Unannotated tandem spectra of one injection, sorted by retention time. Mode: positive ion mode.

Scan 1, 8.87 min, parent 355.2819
(91.0583 1290)
(125.0203 887)
(134.1032 726)
(158.0152 846)
(198.9901 1048)
(231.0894 766)
(242.2863 887)
(275.0974 1411)
(293.9484 1008)
(294.8798 927)
(309.2300 968)
(313.2007 887)
(321.0655 887)
(323.0880 1008)
(330.1913 968)
(331.2133 968)
(331.2544 1008)
(331.2974 3589)
(332.3010 1008)
(353.1703 887)
(353.3010 1612)
(355.2815 9999)

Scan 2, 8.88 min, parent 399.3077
(102.0589 416)
(132.0879 700)
(147.0289 547)
(149.0255 700)
(227.0300 481)
(243.0664 547)
(264.1742 416)
(266.9272 438)
(280.1214 547)
(292.8430 416)
(294.9009 481)
(315.9711 657)
(318.8670 416)
(331.2303 722)
(340.2962 766)
(347.9318 613)
(352.7142 416)
(356.8958 766)
(369.2395 525)
(369.9254 438)
(383.3099 481)
(399.3101 9999)

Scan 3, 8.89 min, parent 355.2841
(101.0824 776)
(131.0039 627)
(145.1025 716)
(146.1030 657)
(189.9477 776)
(230.0059 627)
(239.0427 597)
(244.0834 627)
(280.0695 507)
(288.9200 657)
(298.8154 687)
(301.1537 835)
(309.0115 657)
(313.2784 388)
(320.1267 567)
(321.1972 657)
(321.2447 716)
(331.3019 2387)
(337.1299 687)
(343.1604 1015)
(347.9833 507)
(355.2809 9999)

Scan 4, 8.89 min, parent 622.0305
(186.9617 1000)
(263.0113 961)
(269.9308 1038)
(287.9501 1153)
(349.1252 1153)
(375.0565 961)
(415.9384 1115)
(415.9836 1269)
(420.4582 1077)
(457.2300 1307)
(457.9615 1038)
(489.9821 1307)
(506.8027 1230)
(545.3248 1077)
(553.0207 2384)
(558.1072 1000)
(573.5281 1307)
(574.9093 1346)
(605.2938 1269)
(619.3679 3423)
(619.4484 1115)
(622.0262 9999)

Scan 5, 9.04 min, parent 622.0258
(161.1359 653)
(204.9742 1122)
(245.9403 878)
(271.9354 571)
(327.1300 510)
(327.9784 673)
(329.9572 1346)
(366.9821 592)
(430.2898 531)
(452.4767 673)
(463.2235 531)
(475.0580 531)
(536.1061 571)
(539.9979 1306)
(543.1692 551)
(576.2475 531)
(580.1785 510)
(595.7205 531)
(619.2848 571)
(619.3723 510)
(619.4319 592)
(622.0275 9999)

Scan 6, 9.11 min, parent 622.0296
(123.0798 890)
(169.0090 979)
(197.1273 831)
(247.0482 801)
(315.1850 890)
(351.9572 801)
(381.2993 771)
(391.9911 979)
(393.9655 1127)
(404.3567 771)
(432.7831 1009)
(455.9381 801)
(474.1514 771)
(475.9816 979)
(519.2150 1009)
(554.5513 861)
(558.8751 1039)
(585.5513 831)
(619.2888 1424)
(619.3484 979)
(620.3714 1514)
(622.0269 9999)

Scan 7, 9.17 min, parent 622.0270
(301.2209 2673)
(320.9727 2870)
(330.2068 2772)
(381.1715 2870)
(393.9692 4256)
(413.9833 2772)
(416.9771 2970)
(437.2789 2673)
(447.3913 3365)
(456.7336 2870)
(486.8640 2970)
(513.3200 3169)
(540.0118 4059)
(549.3510 6237)
(550.3623 2970)
(552.3065 2870)
(581.3752 2772)
(594.7790 2970)
(603.3148 3169)
(605.3682 9999)
(606.3657 6036)
(619.4467 3267)

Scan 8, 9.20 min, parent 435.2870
(95.0845 1209)
(109.0636 651)
(113.0000 5048)
(123.1147 1023)
(135.1155 1442)
(147.1216 767)
(163.1357 976)
(169.0269 9999)
(170.1264 604)
(174.1481 1047)
(175.1502 1186)
(187.0387 4558)
(189.1647 2348)
(191.1813 4233)
(203.1794 1883)
(205.1957 744)
(221.1892 698)
(249.1917 2441)
(305.1187 744)
(305.2255 814)
(322.9411 698)
(410.1739 674)

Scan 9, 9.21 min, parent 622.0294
(181.0151 777)
(232.0378 845)
(267.9383 946)
(290.9502 810)
(324.2651 1115)
(324.3867 1351)
(351.9624 1655)
(404.8977 810)
(407.2690 1216)
(433.1826 878)
(443.1055 845)
(454.8032 810)
(513.0428 980)
(539.9960 1047)
(542.2715 1351)
(557.3331 845)
(559.3316 946)
(587.3937 1115)
(602.0122 878)
(605.3907 1722)
(619.3715 3547)
(622.0344 9999)

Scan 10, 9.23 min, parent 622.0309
(124.0386 793)
(162.9992 793)
(247.9376 952)
(291.9369 688)
(292.9235 714)
(335.1667 820)
(349.9490 1111)
(371.9219 846)
(413.9842 714)
(465.1143 873)
(475.2055 741)
(501.3616 820)
(524.1942 767)
(540.0256 1031)
(549.3462 1587)
(553.3397 714)
(560.9513 793)
(605.3771 1402)
(619.2921 1138)
(619.3694 1745)
(620.4380 846)
(622.0262 9999)

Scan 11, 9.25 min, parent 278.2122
(151.0655 3183)
(152.0608 857)
(157.0676 653)
(166.0856 1795)
(167.9848 490)
(173.0719 939)
(188.9689 857)
(190.9649 1224)
(204.9765 898)
(230.8740 776)
(231.9566 898)
(257.1685 980)
(259.1640 1020)
(261.2131 776)
(266.9392 735)
(276.2760 776)
(278.2081 9999)

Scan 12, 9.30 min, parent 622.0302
(136.9357 695)
(155.0086 861)
(183.1406 917)
(192.9543 722)
(219.1732 750)
(257.1099 833)
(258.1697 1111)
(269.0144 722)
(269.1631 722)
(364.7928 722)
(394.9380 972)
(414.0737 806)
(425.1010 889)
(450.0439 778)
(469.2533 778)
(496.2218 778)
(556.0920 833)
(604.3799 778)
(610.9919 806)
(619.3704 2167)
(620.3614 917)
(622.0306 9999)

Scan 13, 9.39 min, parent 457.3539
(175.1481 282)
(198.0203 800)
(209.1283 588)
(261.2379 541)
(261.8974 447)
(276.9449 659)
(288.7977 377)
(311.0516 377)
(317.2071 353)
(333.1988 471)
(342.9603 282)
(358.2231 424)
(359.2245 729)
(381.1103 306)
(395.0286 471)
(395.2928 588)
(407.1738 682)
(413.2037 565)
(440.3672 377)
(451.1715 400)
(454.7825 588)
(457.3491 9999)

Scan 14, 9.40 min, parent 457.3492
(95.0865 373)
(123.0562 507)
(151.0714 387)
(181.9957 293)
(203.1295 347)
(254.9904 507)
(261.2501 400)
(270.0052 480)
(369.6591 400)
(373.1747 387)
(380.0692 387)
(385.1982 307)
(397.1573 347)
(403.2910 307)
(415.2944 440)
(419.2680 307)
(428.7285 347)
(429.1968 387)
(452.9979 307)
(455.1840 413)
(455.3349 840)
(457.3466 9999)

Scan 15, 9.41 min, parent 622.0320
(174.0302 747)
(234.9752 626)
(245.9419 1229)
(279.9486 795)
(287.9402 674)
(301.1591 699)
(331.9490 626)
(343.2019 626)
(366.1364 892)
(413.9803 771)
(455.9935 651)
(457.1242 1036)
(487.0166 651)
(516.9666 843)
(556.3358 795)
(580.2014 626)
(584.8563 651)
(595.2512 626)
(619.3604 988)
(619.4116 1060)
(620.4488 674)
(622.0308 9999)

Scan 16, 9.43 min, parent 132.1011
(86.0969 2561)
(112.0237 1049)
(113.9643 710)
(132.0998 9999)

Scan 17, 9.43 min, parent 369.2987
(143.0007 646)
(189.0069 1141)
(205.1092 912)
(212.1432 1445)
(215.0768 1027)
(215.9262 760)
(220.9332 532)
(227.8637 646)
(266.8623 1064)
(268.2532 1141)
(307.2529 646)
(317.1997 1255)
(321.2097 723)
(324.7610 760)
(338.0753 989)
(339.1901 798)
(346.2281 1064)
(363.2380 608)
(367.1482 1141)
(367.2719 1216)
(367.3693 684)
(369.2942 9999)

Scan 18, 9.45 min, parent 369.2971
(116.9964 861)
(177.0264 749)
(193.0141 861)
(207.0173 487)
(262.0389 1349)
(292.0072 674)
(299.1891 1124)
(309.9399 599)
(313.8836 712)
(317.1007 973)
(317.2048 599)
(318.7084 1124)
(322.8860 599)
(331.2056 787)
(338.8931 824)
(350.9909 1236)
(367.1488 749)
(367.1851 637)
(367.7716 637)
(369.2961 9999)

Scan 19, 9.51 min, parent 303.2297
(97.0995 875)
(121.1005 1666)
(133.1006 583)
(184.8939 709)
(206.0475 1459)
(221.1577 958)
(245.1018 1000)
(255.2122 1000)
(262.9988 875)
(277.8799 1000)
(280.1271 917)
(280.1851 1250)
(291.1556 875)
(291.1861 1875)
(291.6928 1417)
(293.0967 666)
(299.0082 1542)
(300.1239 625)
(303.2272 9999)

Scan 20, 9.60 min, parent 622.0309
(149.1425 771)
(155.0107 745)
(173.0242 931)
(192.9691 798)
(224.1245 984)
(227.1483 1064)
(243.9418 1223)
(250.9162 931)
(286.9205 1011)
(287.9422 958)
(288.1058 851)
(289.9485 745)
(321.2020 851)
(413.9896 798)
(519.9353 771)
(539.9811 931)
(540.0089 958)
(544.7036 1011)
(558.0079 931)
(619.3475 798)
(620.3716 851)
(622.0358 9999)

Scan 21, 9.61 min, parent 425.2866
(95.0916 194)
(124.0382 116)
(155.0053 116)
(169.0243 177)
(181.1947 216)
(193.0401 133)
(196.0342 171)
(205.0961 122)
(229.1584 171)
(235.9705 199)
(256.0749 111)
(321.2271 155)
(326.2491 161)
(334.9554 127)
(356.2068 144)
(412.0771 155)
(415.0997 188)
(422.8762 105)
(423.1862 133)
(423.3155 111)
(423.6911 111)
(425.2870 9999)

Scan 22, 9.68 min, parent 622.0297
(165.9418 1051)
(184.0632 1220)
(187.0099 1152)
(215.1420 881)
(248.9099 1017)
(294.9326 881)
(311.9399 1390)
(316.9421 881)
(337.2350 1186)
(383.0641 983)
(399.0593 814)
(413.9366 814)
(423.0357 814)
(488.3190 983)
(540.0106 1186)
(558.0097 1051)
(558.2430 881)
(575.3590 847)
(577.2763 814)
(582.0390 1186)
(619.3564 1356)
(622.0243 9999)

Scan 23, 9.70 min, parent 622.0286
(131.0681 1323)
(151.0075 1323)
(216.0990 1012)
(226.9149 1245)
(307.0743 973)
(337.2274 1050)
(358.9385 1012)
(376.9360 1556)
(393.9212 1050)
(396.0921 1050)
(470.3134 1050)
(476.1553 1050)
(511.3329 1245)
(539.9854 1128)
(540.0146 1867)
(550.8599 1206)
(558.0229 1828)
(588.4871 1245)
(603.2745 973)
(606.0787 973)
(619.3627 1517)
(622.0277 9999)

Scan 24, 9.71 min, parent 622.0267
(155.0094 503)
(174.9787 524)
(223.2120 671)
(250.0370 691)
(268.0099 713)
(276.1038 671)
(328.1954 713)
(337.2325 859)
(337.2783 608)
(357.0031 734)
(374.2207 503)
(378.0294 818)
(384.1789 587)
(477.9745 734)
(529.2877 503)
(531.1819 503)
(539.9980 629)
(557.9844 524)
(580.9389 545)
(619.3088 796)
(619.3686 1488)
(622.0295 9999)

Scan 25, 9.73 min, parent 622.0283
(176.9996 679)
(184.0788 897)
(212.9149 761)
(224.9220 679)
(245.9364 1576)
(279.0244 679)
(289.9447 1222)
(311.0143 761)
(393.9711 978)
(409.3311 1033)
(413.9820 734)
(457.9822 951)
(534.1702 679)
(540.0179 1033)
(549.1126 679)
(558.0070 707)
(569.1122 870)
(603.0049 815)
(619.2835 761)
(619.3689 2010)
(620.3738 1766)
(622.0228 9999)

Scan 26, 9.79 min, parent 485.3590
(173.9620 627)
(198.9779 759)
(203.1248 1089)
(243.9806 627)
(254.0396 627)
(270.9265 759)
(276.0572 627)
(297.9611 627)
(313.2750 1650)
(319.0152 858)
(320.9827 924)
(344.9955 891)
(348.1080 693)
(358.2353 825)
(378.1944 660)
(395.2937 891)
(399.1733 1188)
(400.9423 1056)
(412.2270 627)
(427.1685 759)
(483.7632 561)
(485.3558 9999)

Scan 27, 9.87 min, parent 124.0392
(115.9388 301)
(124.0398 9999)

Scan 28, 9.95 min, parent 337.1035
(115.0391 1177)
(115.9665 1225)
(133.9683 1177)
(140.8996 931)
(168.9772 1814)
(187.0087 882)
(254.9867 1520)
(290.8807 931)
(295.1176 931)
(299.0653 1177)
(303.7020 1372)
(311.8401 1274)
(312.9006 1225)
(313.2027 1225)
(318.2463 1030)
(331.2196 735)
(335.1937 1127)
(335.2536 9999)
(337.1053 5195)

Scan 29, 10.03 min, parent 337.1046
(87.0459 1688)
(143.0309 1299)
(239.2179 1082)
(257.1854 779)
(272.8273 1212)
(278.2465 952)
(278.7972 909)
(281.1765 519)
(295.1970 1212)
(299.1289 1169)
(303.2421 995)
(309.8930 1212)
(312.8463 1169)
(313.2093 5019)
(331.1672 866)
(331.2117 3029)
(335.1853 2597)
(335.2567 1082)
(337.1083 9999)

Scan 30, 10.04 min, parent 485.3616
(85.0461 833)
(139.1497 833)
(164.9205 1007)
(210.8560 1180)
(248.0233 833)
(260.1076 590)
(308.9438 625)
(313.2784 1354)
(318.1478 798)
(331.7618 798)
(333.7563 972)
(380.9584 1042)
(412.1722 729)
(422.7266 833)
(426.2269 660)
(431.2962 625)
(441.8801 972)
(450.3789 1423)
(466.0059 764)
(474.1542 798)
(482.3482 764)
(485.3566 9999)

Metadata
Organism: Mus musculus
MS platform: maXis
Material: cecum
Dataset: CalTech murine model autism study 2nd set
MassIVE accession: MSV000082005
